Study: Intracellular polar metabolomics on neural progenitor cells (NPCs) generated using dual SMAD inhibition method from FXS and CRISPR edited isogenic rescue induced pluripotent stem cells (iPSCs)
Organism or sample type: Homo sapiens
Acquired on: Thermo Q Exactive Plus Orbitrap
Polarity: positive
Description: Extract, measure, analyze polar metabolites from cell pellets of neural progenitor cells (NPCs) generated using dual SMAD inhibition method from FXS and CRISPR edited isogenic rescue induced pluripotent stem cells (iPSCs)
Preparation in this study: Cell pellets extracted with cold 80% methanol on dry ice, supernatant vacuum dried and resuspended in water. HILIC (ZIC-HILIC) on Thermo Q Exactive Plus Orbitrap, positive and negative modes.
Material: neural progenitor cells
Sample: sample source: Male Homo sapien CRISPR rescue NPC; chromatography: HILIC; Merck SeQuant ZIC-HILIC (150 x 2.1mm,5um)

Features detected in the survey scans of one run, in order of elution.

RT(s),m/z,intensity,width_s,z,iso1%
9,219.088,4.1e4,10,-,-
9,163.123,3.6e4,22,-,-
10,185.038,4.3e4,25,-,-
12,479.192,4.0e4,7,-,-
13,91.055,2.0e5,6,-,-
15,157.045,5.0e4,13,-,-
15,240.113,4.6e4,16,-,-
15,104.037,4.5e4,55,-,-
15,235.108,4.4e4,20,-,-
15,164.057,3.9e4,13,-,-
16,174.112,4.7e4,12,-,-
16,353.207,4.0e4,6,-,-
17,178.116,4.4e4,9,-,-
19,91.055,1.9e5,6,-,-
19,189.066,5.1e4,16,-,-
19,278.903,4.6e4,7,-,-
20,181.108,4.7e4,14,-,-
20,130.098,4.7e4,7,-,-
20,113.091,4.2e4,16,-,-
20,388.342,3.8e4,9,-,-
22,169.068,3.8e4,16,-,-
22,157.061,3.7e4,10,-,-
23,91.055,2.1e5,6,-,-
23,208.023,1.3e5,22,-,-
23,199.083,4.4e4,25,-,-
23,226.107,4.1e4,12,-,-
25,205.064,5.7e4,33,-,-
25,228.134,5.1e4,38,-,-
25,232.108,5.1e4,10,-,-
25,248.113,4.4e4,10,-,-
25,196.133,4.2e4,16,-,-
26,161.128,5.4e4,25,-,-
26,150.074,4.2e4,23,-,-
28,223.165,5.0e4,14,-,-
28,432.280,4.4e4,26,-,-
28,130.164,4.3e4,9,-,-
29,245.149,5.4e4,27,-,-
29,198.112,5.0e4,29,-,-
29,282.119,5.0e4,27,-,-
29,203.139,4.9e4,12,-,-
30,237.123,5.9e4,42,-,-
30,239.211,5.2e4,9,-,-
30,163.133,4.0e4,22,-,-
30,172.133,3.7e4,10,-,-
32,208.022,9.5e4,16,-,-
32,178.108,5.2e4,22,-,-
32,227.139,5.1e4,27,-,-
32,133.079,5.0e4,27,-,-
32,97.040,4.8e4,9,-,-
32,236.103,4.2e4,32,-,-
33,91.055,2.2e5,9,-,-
33,332.331,6.2e4,17,-,-
33,239.248,5.0e4,14,-,-
33,224.103,3.9e4,12,-,-
35,318.077,5.2e4,19,-,-
35,130.098,4.7e4,10,-,-
35,140.034,4.7e4,20,-,-
35,235.080,4.2e4,35,-,-
35,143.034,4.0e4,12,-,-
35,172.112,3.7e4,20,-,-
38,191.093,5.3e4,29,-,-
38,182.165,5.1e4,25,-,-
38,214.984,4.3e4,9,-,-
38,184.181,3.9e4,12,-,-
39,130.154,6.3e4,12,-,-
39,181.108,6.3e4,53,-,-
39,245.113,5.4e4,46,-,-
39,283.175,5.4e4,13,-,-
39,241.118,4.7e4,17,-,-
39,123.067,4.5e4,26,-,-
42,189.066,5.8e4,45,-,-
42,277.105,4.9e4,7,-,-
42,157.061,4.5e4,13,-,-
42,125.084,4.4e4,14,-,-
43,119.035,4.6e4,16,-,-
43,393.297,4.2e4,16,-,-
43,210.196,3.8e4,26,-,-
45,122.060,4.6e4,12,-,-
46,136.067,7.5e4,13,-,-
46,409.183,5.7e4,74,-,-
46,223.165,4.6e4,10,-,-
46,409.271,4.4e4,16,-,-
46,220.061,4.3e4,6,-,-
46,223.064,3.8e4,14,-,-
48,130.164,9.6e4,26,-,-
48,259.190,6.2e4,45,-,-
48,131.156,6.0e4,22,-,-
48,171.138,5.1e4,19,-,-
48,156.102,4.0e4,19,-,-
49,83.086,3.7e4,16,-,-
51,130.154,1.0e5,27,-,-
51,193.108,5.9e4,45,-,-
51,184.097,5.1e4,19,-,-
51,122.077,5.0e4,20,-,-
51,190.134,4.4e4,12,-,-
52,208.022,9.5e4,58,-,-
52,164.057,5.5e4,58,-,-
53,177.113,8.1e4,97,-,-
53,157.045,6.4e4,33,-,-
53,244.083,6.1e4,22,-,-
53,170.092,5.3e4,22,-,-
53,193.083,4.4e4,13,-,-
53,214.099,4.2e4,13,-,-
55,150.077,3.1e5,33,-,-
55,91.055,2.7e5,22,-,-
55,118.082,1.1e5,42,-,-
55,152.057,1.1e5,87,-,-
55,144.927,5.4e4,45,-,-
55,129.139,5.3e4,29,-,-
55,233.092,4.9e4,7,-,-
55,87.044,4.1e4,6,-,-
55,252.144,3.7e4,10,-,-
56,365.105,7.2e4,25,-,-
56,234.038,4.8e4,14,-,-
56,283.175,4.6e4,19,-,-
56,139.988,4.1e4,12,-,-
58,150.091,5.1e4,30,-,-
58,73.085,5.0e4,58,-,-
58,339.373,4.9e4,50,-,-
58,119.035,4.7e4,10,-,-
58,147.080,4.5e4,12,-,-
59,150.074,5.0e4,19,-,-
61,91.055,2.9e5,6,-,-
61,156.065,5.7e4,92,-,-
61,236.103,4.5e4,9,-,-
61,284.197,4.5e4,17,-,-
61,188.082,4.0e4,10,-,-
62,192.175,1.2e5,43,-,-
62,248.078,1.1e5,101,-,-
62,453.209,6.4e4,62,-,-
62,215.139,5.9e4,12,-,-
62,123.067,5.3e4,20,-,-
62,122.086,4.7e4,45,-,-
62,99.075,3.5e4,13,-,-
64,277.095,7.9e4,10,-,-
64,209.013,6.4e4,32,-,-
64,163.050,5.8e4,88,-,-
64,150.055,5.3e4,40,-,-
64,100.040,4.7e4,12,-,-
65,136.067,8.6e4,32,-,-
66,233.044,6.8e4,53,-,-
66,219.088,6.1e4,25,-,-
66,166.134,4.0e4,10,-,-
66,164.067,4.0e4,19,-,-
68,122.060,5.9e4,19,-,-
68,196.133,5.6e4,66,-,-
68,119.118,4.9e4,9,-,-
68,130.098,4.7e4,25,-,-
68,176.071,4.5e4,25,-,-
68,233.092,4.2e4,6,-,-
69,118.082,1.2e5,42,-,-
69,97.040,6.0e4,65,-,-
69,282.119,4.6e4,32,-,-
69,217.118,4.0e4,10,-,-
69,89.060,3.4e4,12,-,-
71,241.118,6.0e4,45,-,-
71,120.081,5.1e4,23,-,-
71,223.065,5.0e4,23,-,-
71,128.090,4.6e4,16,-,-
71,147.092,4.6e4,38,-,-
71,198.112,4.5e4,23,-,-
71,104.037,3.8e4,14,-,-
72,200.058,5.6e4,12,-,-
72,132.056,5.3e4,36,-,-
72,300.201,4.4e4,19,-,-
72,156.991,4.2e4,19,-,-
74,214.099,5.3e4,32,-,-
74,129.055,5.2e4,25,-,-
74,245.149,4.0e4,23,-,-
75,227.139,4.6e4,29,-,-
75,283.175,4.5e4,19,-,-
77,136.056,8.2e4,17,-,-
77,100.051,5.9e4,82,-,-
77,205.108,4.8e4,49,-,-
77,214.108,4.4e4,23,-,-
77,321.131,4.1e4,10,-,-
77,268.089,4.0e4,39,-,-
77,237.123,4.0e4,13,-,-
78,150.077,3.6e5,35,-,-
78,118.082,1.1e5,19,-,-
78,203.121,8.7e4,75,-,-
78,225.087,7.5e4,100,-,-
78,207.157,7.5e4,30,-,-
78,337.296,6.7e4,55,-,-
78,174.103,6.3e4,14,-,-
78,174.112,6.0e4,40,-,-
79,213.232,7.4e4,26,-,-
79,178.109,4.0e4,17,-,-
81,165.077,5.6e4,78,-,-
81,203.139,5.4e4,56,-,-
81,239.248,4.7e4,26,-,-
81,196.097,4.2e4,29,-,-
81,353.145,4.0e4,13,-,-
82,206.154,3.5e5,46,-,-
82,106.087,2.6e5,95,-,-
82,137.071,2.2e5,9,-,-
82,136.067,8.5e4,12,-,-
82,136.076,6.4e4,50,-,-
82,365.157,6.3e4,48,-,-
82,138.091,5.8e4,59,-,-
